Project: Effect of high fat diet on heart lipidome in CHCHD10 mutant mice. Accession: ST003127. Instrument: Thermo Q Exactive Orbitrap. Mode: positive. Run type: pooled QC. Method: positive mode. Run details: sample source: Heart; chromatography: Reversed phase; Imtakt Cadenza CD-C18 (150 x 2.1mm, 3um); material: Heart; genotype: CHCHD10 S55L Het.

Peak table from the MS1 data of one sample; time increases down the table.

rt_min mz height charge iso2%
25.48 619.602 1.2e6 - -
25.48 991.864 1.1e6 - -
25.48 1030.971 8.9e5 1 33
25.48 885.768 6.8e5 - -
25.48 1071.000 6.7e5 1 -
25.50 565.555 8.7e6 1 9
25.50 992.899 3.8e6 1 -
25.50 965.848 2.5e6 - -
25.50 593.584 1.6e6 1 -
25.50 537.523 1.4e6 1 -
25.50 843.776 1.4e6 1 33
25.50 663.453 1.2e6 - -
25.50 922.914 6.6e5 1 -
25.50 981.823 5.7e5 1 -
25.50 633.581 4.5e5 - -
25.50 924.748 3.7e5 - -
25.53 939.831 2.3e6 - -
25.53 1018.971 1.7e6 1 26
25.53 821.791 1.1e6 1 22
25.53 872.840 6.1e5 - -
25.53 1005.959 5.5e5 1 -
25.53 978.936 4.6e5 - -
25.53 1185.071 4.4e5 1 -
25.53 955.806 3.7e5 1 -
25.55 909.865 8.0e6 1 15
25.55 1020.930 1.3e6 1 -
25.55 884.842 1.1e6 1 -
25.55 846.826 9.1e5 - -
25.55 914.813 6.6e5 1 -
25.55 992.952 5.3e5 - -
25.55 1193.109 3.5e5 1 -
25.57 968.898 6.9e6 1 -
25.57 973.853 6.3e5 1 -
25.57 820.810 6.3e5 - -
25.57 913.812 6.1e5 - -
25.57 1160.058 3.4e5 - -
25.60 942.882 7.6e6 1 -
25.60 994.913 3.7e6 1 -
25.60 947.837 7.1e5 1 -
25.60 925.861 3.7e5 - -
